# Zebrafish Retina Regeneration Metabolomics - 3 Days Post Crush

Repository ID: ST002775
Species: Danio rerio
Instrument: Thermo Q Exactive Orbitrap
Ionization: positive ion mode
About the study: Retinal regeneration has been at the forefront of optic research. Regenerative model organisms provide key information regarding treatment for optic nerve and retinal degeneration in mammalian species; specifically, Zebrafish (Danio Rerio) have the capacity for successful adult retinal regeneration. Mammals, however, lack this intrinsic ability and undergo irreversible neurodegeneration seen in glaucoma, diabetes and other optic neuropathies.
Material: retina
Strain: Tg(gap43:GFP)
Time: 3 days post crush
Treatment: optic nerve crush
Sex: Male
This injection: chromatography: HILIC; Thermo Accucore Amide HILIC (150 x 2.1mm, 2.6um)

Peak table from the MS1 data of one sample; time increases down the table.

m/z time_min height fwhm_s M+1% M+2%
498.803 3.57 4.3e5 7 59 -
265.121 3.57 3.8e5 5 - -
153.080 3.57 3.6e5 6 - -
128.082 3.57 2.4e5 9 - -
287.160 3.57 2.2e5 5 - -
123.081 3.57 2.1e5 6 - -
170.106 3.57 1.9e5 7 - -
164.093 3.59 1.1e6 7 - -
343.295 3.59 7.8e5 4 - -
118.086 3.59 7.1e5 7 - -
121.065 3.59 4.2e5 7 - -
304.140 3.59 3.1e5 5 - -
441.143 3.59 2.4e5 15 - -
332.871 3.59 1.9e5 7 - -
100.076 3.60 1.1e6 44 - -
134.071 3.60 7.6e5 7 - -
259.104 3.60 7.0e5 8 - -
258.095 3.60 6.1e5 8 - -
73.065 3.60 5.1e5 55 - -
208.181 3.60 4.9e5 15 21 -
101.060 3.60 4.4e5 9 - -
482.324 3.60 3.9e5 5 - -
236.113 3.60 3.9e5 10 - -
186.076 3.60 2.4e5 15 - -
194.067 3.60 1.9e5 14 - -
137.107 3.60 1.5e5 18 - -
219.113 3.62 1.1e6 5 - -
204.087 3.62 9.9e5 16 11 -
121.065 3.62 9.0e5 4 - -
298.114 3.62 6.8e5 10 14 -
170.092 3.62 4.7e5 6 - -
182.118 3.62 4.4e5 6 - -
197.114 3.62 3.9e5 8 - -
138.091 3.62 2.3e5 7 - -
361.175 3.62 2.2e5 35 - -
148.087 3.62 1.9e5 7 - -
138.055 3.62 1.8e5 16 - -
125.107 3.64 1.3e6 10 10 -
182.067 3.64 9.0e5 7 - -
159.028 3.64 4.7e5 7 - -
212.078 3.64 3.5e5 8 - -
205.097 3.64 3.4e5 5 - -
151.096 3.64 3.3e5 49 - -
253.118 3.64 3.0e5 6 - -
268.104 3.66 1.8e6 18 12 -
134.081 3.66 1.5e6 6 - -
233.149 3.66 1.5e6 7 12 -
217.068 3.66 1.5e6 15 10 -
187.108 3.66 1.2e6 8 8 -
137.095 3.66 7.8e5 8 - -
115.050 3.66 6.6e5 6 - -
154.072 3.66 6.6e5 8 - -
207.113 3.66 5.6e5 6 - -
180.052 3.66 5.5e5 14 - -
136.062 3.66 5.1e5 18 - -
286.201 3.66 4.2e5 6 - -
315.085 3.66 3.9e5 6 - -
202.180 3.66 3.7e5 12 - -
454.293 3.66 3.3e5 4 - -
762.601 3.66 3.2e5 6 - -
221.092 3.66 3.0e5 6 - -
247.042 3.66 2.7e5 16 - -
321.042 3.66 2.6e5 6 - -
358.270 3.66 2.2e5 7 - -
135.003 3.66 1.9e5 27 - -
175.087 3.66 1.8e5 7 - -
223.108 3.66 1.8e5 4 - -
360.171 3.67 1.0e6 35 - -
138.037 3.67 3.9e5 7 - -
185.128 3.67 2.9e5 10 - -
196.144 3.67 2.3e5 10 - -
142.047 3.67 2.1e5 22 - -
346.222 3.67 2.0e5 9 - -
550.350 3.67 2.0e5 4 - -
610.350 3.67 2.0e5 3 - -
88.087 3.67 1.6e5 7 - -
211.119 3.69 1.4e6 6 8 -
198.098 3.69 9.9e5 34 10 -
180.102 3.69 7.4e5 10 - -
310.130 3.69 4.8e5 10 - -
152.057 3.69 3.4e5 12 - -
198.112 3.69 2.6e5 8 - -
95.061 3.69 1.9e5 8 - -
309.134 3.69 1.6e5 7 - -
127.073 3.71 1.5e6 8 - -
178.119 3.71 9.1e5 34 - -
902.494 3.71 7.6e5 7 73 19
313.154 3.71 6.9e5 5 - -
219.134 3.71 4.8e5 6 - -
163.087 3.71 2.6e5 8 - -
274.176 3.71 2.5e5 12 - -
194.118 3.71 2.5e5 10 - -
178.097 3.71 1.9e5 7 - -
355.172 3.71 1.7e5 9 - -
220.118 3.71 1.7e5 18 - -
369.138 3.71 1.6e5 8 - -
337.141 3.71 1.5e5 10 - -
86.097 3.73 2.6e6 8 6 -
279.170 3.73 2.4e6 8 18 -
140.082 3.73 1.5e6 6 7 -
296.119 3.73 1.4e6 12 9 61
296.122 3.73 5.4e5 13 25 -
352.165 3.73 4.3e5 5 - -
210.098 3.73 3.4e5 13 - -
156.113 3.73 3.0e5 15 - -
73.780 3.73 2.8e5 12 - -
122.071 3.73 1.9e5 9 - -
258.170 3.74 9.5e5 10 18 -
189.102 3.74 7.5e5 5 - -
152.082 3.74 4.6e5 16 - -
276.126 3.74 4.2e5 15 - -
220.108 3.74 2.6e5 10 - -
338.341 3.74 2.4e5 27 25 -
208.164 3.74 2.3e5 9 - -
155.118 3.74 1.8e5 9 - -
246.206 3.76 3.2e6 7 13 -
228.149 3.76 9.2e5 13 15 -
278.185 3.76 8.1e5 7 30 -
242.113 3.76 6.8e5 9 - -
330.094 3.76 6.8e5 8 20 -
113.071 3.76 5.0e5 7 - -
162.058 3.76 4.0e5 18 - -
453.180 3.76 4.0e5 8 25 -
150.077 3.76 3.7e5 6 - -
475.162 3.76 3.3e5 6 - -
251.106 3.76 3.2e5 7 - -
216.171 3.76 3.2e5 10 - -
325.187 3.76 2.3e5 10 - -
156.077 3.76 1.9e5 18 - -
652.360 3.76 1.8e5 9 - -
206.165 3.76 1.7e5 12 - -
175.108 3.78 2.1e6 6 8 -
311.117 3.78 8.2e5 10 14 -
119.126 3.78 6.6e5 7 - -
140.959 3.78 3.3e5 6 - -
198.106 3.78 3.0e5 9 - -
274.035 3.78 2.8e5 7 - -
148.060 3.78 2.6e5 15 - -
162.998 3.78 2.2e5 7 - -
177.102 3.80 2.6e6 5 10 -
188.139 3.80 2.0e6 8 8 -
548.274 3.80 1.3e6 3 29 -
104.071 3.80 6.6e5 8 - -
372.220 3.80 1.7e5 8 47 -
322.212 3.80 1.6e5 7 - -
112.051 3.81 3.0e6 3 - -
399.127 3.81 2.8e6 6 19 -
190.144 3.81 1.2e6 42 11 -
201.123 3.81 1.1e6 7 12 -
206.175 3.81 9.6e5 7 13 -
90.055 3.81 7.5e5 6 - -
184.073 3.81 5.7e5 16 - -
296.142 3.81 3.5e5 12 - -
272.185 3.81 3.2e5 8 - -
415.101 3.81 2.8e5 6 - -
180.113 3.81 2.7e5 6 - -
378.142 3.81 2.0e5 7 - -
153.102 3.81 1.8e5 12 - -
166.097 3.81 1.8e5 8 - -
191.048 3.83 1.8e6 8 9 4
149.082 3.83 1.5e6 6 8 -
129.066 3.83 4.3e5 26 - -
87.045 3.83 2.7e5 8 - -
285.083 3.83 2.0e5 8 - -
102.067 3.83 2.0e5 5 - -
213.101 3.83 1.8e5 6 - -
196.083 3.83 1.6e5 10 - -
260.185 3.85 3.2e6 8 15 -
263.096 3.85 1.8e6 8 14 -
195.124 3.85 3.7e5 6 - -
115.087 3.85 3.4e5 8 - -
836.543 3.85 1.7e5 7 58 -
569.361 3.87 3.7e5 5 - -
74.072 3.87 2.9e5 7 - -
176.128 3.87 1.7e5 6 - -
300.198 3.88 3.2e6 12 40 -
626.393 3.88 1.0e6 6 - -
566.323 3.88 1.8e5 5 - -
251.047 3.88 1.7e5 63 - -
185.082 3.88 1.5e5 6 - -
130.098 3.90 1.9e6 7 5 -
703.574 3.90 1.2e6 6 41 9
219.134 3.90 7.5e5 5 - -
708.496 3.90 6.8e5 7 46 -
135.114 3.90 6.3e5 8 - -
205.118 3.90 6.0e5 5 - -
102.092 3.90 5.7e5 30 - -
112.087 3.90 4.4e5 8 - -
70.066 3.90 2.8e5 6 - -
202.174 3.90 2.7e5 6 - -
171.113 3.90 2.6e5 8 - -
237.073 3.90 1.8e5 9 - -
133.068 3.90 1.8e5 7 - -
117.104 3.90 1.6e5 7 - -
100.051 3.90 1.5e5 8 - -
134.071 3.92 2.7e6 6 8 -
184.073 3.92 2.4e6 9 - -
680.464 3.92 5.2e5 7 37 -
550.329 3.92 5.1e5 8 - -
142.083 3.92 3.7e5 7 - -
455.188 3.92 3.6e5 7 - -
154.109 3.92 1.9e5 5 - -
540.330 3.92 1.9e5 14 - -
596.370 3.92 1.9e5 9 - -
125.000 3.92 1.7e5 5 - -
113.048 3.92 1.6e5 10 - -
568.383 3.92 1.5e5 6 - -
246.206 3.94 3.2e6 5 13 -
544.339 3.94 2.2e6 8 36 4
221.140 3.94 1.1e6 7 13 -
599.390 3.94 9.0e5 9 28 -
339.141 3.94 8.0e5 6 14 -
606.296 3.94 4.8e5 7 34 -
627.396 3.94 3.5e5 6 - -
286.151 3.94 2.6e5 7 - -
548.371 3.94 2.2e5 8 - -
301.202 3.94 2.2e5 10 - -
550.386 3.94 2.1e5 7 - -
85.065 3.94 1.7e5 6 - -
543.327 3.95 3.1e6 7 - -
165.090 3.95 1.9e6 6 9 -
141.102 3.95 1.7e6 6 10 -
546.355 3.95 1.7e6 7 32 -
228.098 3.95 1.4e6 10 13 -
134.118 3.95 6.4e5 9 - -
209.128 3.95 5.1e5 7 - -
564.306 3.95 4.3e5 6 42 -
334.156 3.95 3.3e5 29 26 -
138.091 3.95 3.2e5 15 - -
214.155 3.95 2.8e5 6 - -
223.094 3.95 2.7e5 7 - -
231.134 3.95 2.5e5 7 - -
295.165 3.95 2.3e5 7 - -
274.176 3.95 1.9e5 7 - -
314.091 3.95 1.8e5 9 - -
590.381 3.95 1.6e5 8 - -
520.340 3.97 2.8e6 7 34 -
380.131 3.97 2.1e6 6 14 -
174.149 3.97 2.1e6 8 9 -
496.178 3.97 1.2e6 8 24 -
132.102 3.97 7.0e5 6 - -
137.042 3.97 5.2e5 6 - -
508.339 3.97 4.8e5 7 33 -
137.040 3.97 2.9e5 10 - -
134.081 3.97 2.7e5 6 - -
195.123 3.97 2.6e5 21 - -
285.134 3.97 2.2e5 6 - -
332.243 3.97 1.6e5 4 - -
142.086 3.99 1.0e6 22 - -
606.369 3.99 2.4e5 14 67 -
182.129 3.99 1.9e5 5 - -
164.103 3.99 1.9e5 30 - -
494.324 4.01 2.6e6 7 28 5
518.323 4.01 2.0e6 8 29 -
516.308 4.01 6.4e5 6 27 -
392.287 4.01 3.0e5 242 - -
379.147 4.01 2.7e5 6 - -
187.108 4.01 2.5e5 7 - -
263.100 4.01 2.1e5 5 - -
202.144 4.01 2.0e5 13 - -
103.062 4.01 1.9e5 4 - -
371.142 4.01 1.9e5 4 - -
584.356 4.01 1.8e5 16 80 -
582.319 4.01 1.7e5 7 - -
482.324 4.02 5.1e5 7 - -
149.117 4.02 4.7e5 69 - -
567.136 4.02 2.9e5 8 - -
207.113 4.02 2.6e5 8 - -
210.160 4.02 2.2e5 10 - -
222.149 4.02 2.1e5 9 - -
195.113 4.02 2.0e5 7 - -
468.308 4.04 3.2e6 6 25 -
111.056 4.04 3.0e6 26 - -
138.043 4.04 2.9e6 12 6 -
153.054 4.04 2.1e6 4 - -
161.092 4.04 1.9e6 5 5 -
318.181 4.04 1.2e6 5 14 -
510.355 4.04 1.1e6 6 22 -
143.118 4.04 6.8e5 6 - -
382.147 4.04 6.2e5 12 - -
272.124 4.04 5.5e5 6 - -
159.028 4.04 4.1e5 14 - -
185.128 4.04 4.0e5 6 - -
330.227 4.04 2.9e5 7 - -
586.262 4.04 2.5e5 6 - -
137.030 4.04 2.5e5 7 - -
508.376 4.04 2.4e5 4 - -
137.063 4.04 2.0e5 7 - -
213.185 4.04 1.6e5 65 - -
193.108 4.04 1.5e5 9 - -
127.087 4.06 8.6e5 6 - -
584.334 4.06 7.1e5 9 32 -
281.161 4.06 5.3e5 8 - -
280.154 4.06 3.4e5 6 - -
510.392 4.06 3.3e5 5 - -
650.395 4.06 2.5e5 8 61 -
223.155 4.06 2.1e5 5 - -
278.107 4.06 2.1e5 21 - -
628.382 4.06 2.0e5 15 - -
133.049 4.06 1.8e5 15 - -
401.130 4.06 1.6e5 7 - -
99.056 4.06 1.5e5 10 - -
452.177 4.08 2.0e6 6 19 -
176.096 4.08 2.0e6 5 17 -
279.170 4.08 1.7e6 7 20 -
513.266 4.08 8.5e5 6 25 -
575.124 4.08 7.1e5 12 22 -
122.071 4.08 6.8e5 6 - -
110.035 4.08 5.1e5 6 - -
547.251 4.08 4.4e5 7 - -
119.035 4.08 3.2e5 7 - -
352.182 4.08 2.3e5 5 - -
152.128 4.08 1.8e5 18 - -
472.276 4.08 1.7e5 6 - -
335.146 4.09 1.5e6 6 12 -
270.085 4.09 8.5e5 10 15 -
421.134 4.09 6.6e5 9 - -
430.219 4.09 5.2e5 5 - -
482.360 4.09 3.7e5 4 - -
102.055 4.09 2.7e5 6 - -
172.119 4.09 2.7e5 6 - -
112.059 4.09 2.1e5 21 - -
105.034 4.09 2.0e5 17 - -
233.140 4.09 1.8e5 5 - -
292.067 4.09 1.5e5 15 - -
147.076 4.09 1.5e5 6 - -
396.235 4.11 1.3e6 8 21 -
154.097 4.11 1.1e6 7 - -
311.117 4.11 5.0e5 7 - -
427.264 4.11 4.6e5 4 70 -
166.072 4.11 3.5e5 9 - -
224.078 4.11 3.2e5 8 - -
443.116 4.11 3.1e5 10 - -
152.036 4.11 3.0e5 7 - -
269.095 4.11 2.5e5 10 - -
672.408 4.11 2.2e5 13 - -
320.951 4.11 2.0e5 5 - -
142.097 4.11 1.7e5 20 - -
191.102 4.13 1.4e6 6 - -
458.093 4.13 1.2e6 7 18 -
88.076 4.13 6.5e5 22 - -
173.140 4.13 5.5e5 6 - -
212.121 4.13 3.1e5 4 - -
246.145 4.13 2.9e5 7 - -
148.097 4.13 2.9e5 5 - -
320.700 4.13 2.6e5 5 - -
640.392 4.13 2.6e5 6 94 -
85.029 4.13 2.2e5 6 - -
246.133 4.13 2.1e5 8 - -
265.154 4.13 1.7e5 10 - -
241.203 4.15 1.3e6 3 - -
69.687 4.15 3.7e5 4 - -
303.115 4.15 2.7e5 6 - -
284.099 4.15 2.6e5 14 - -
150.066 4.15 2.6e5 5 - -
397.261 4.15 2.4e5 4 - -
246.176 4.15 1.8e5 7 - -
694.421 4.15 1.7e5 13 55 -
176.103 4.15 1.6e5 23 - -
468.959 4.15 1.5e5 10 108 -
196.094 4.16 2.1e6 10 - -
270.192 4.16 1.3e6 6 16 -
110.035 4.16 7.0e5 7 - -
163.123 4.16 5.6e5 25 16 -
331.198 4.16 5.6e5 5 - -
343.199 4.16 4.5e5 5 53 -
265.115 4.16 4.4e5 9 - -
151.123 4.16 3.2e5 8 - -
253.180 4.16 2.6e5 67 - -
182.104 4.16 2.4e5 5 - -
685.390 4.16 2.2e5 7 - -
151.049 4.16 2.2e5 8 - -
205.118 4.16 2.1e5 4 - -
491.795 4.16 2.0e5 4 - -
272.160 4.16 1.7e5 6 - -
223.173 4.16 1.6e5 52 - -
132.077 4.16 1.5e5 27 - -
210.110 4.18 2.7e6 8 8 -
304.103 4.18 1.8e6 7 9 -
135.030 4.18 1.7e6 8 5 -
341.062 4.18 1.1e6 8 12 -
326.085 4.18 7.2e5 8 - -
756.254 4.18 7.0e5 6 29 -
175.036 4.18 6.4e5 8 - -
107.071 4.18 4.5e5 229 - -
347.157 4.18 4.1e5 5 - -
191.010 4.18 3.2e5 9 - -
235.108 4.18 2.6e5 8 - -
85.029 4.18 2.6e5 3 - -
342.152 4.18 2.4e5 6 - -
172.108 4.18 2.3e5 4 - -
365.028 4.18 2.1e5 10 - -
476.137 4.18 2.0e5 8 - -
600.329 4.18 2.0e5 15 - -
127.063 4.18 1.9e5 4 - -
150.027 4.18 1.6e5 62 - -
491.188 4.18 1.5e5 6 - -
328.212 4.18 1.5e5 5 - -
176.071 4.20 1.1e6 6 - -
374.157 4.20 7.3e5 5 - -
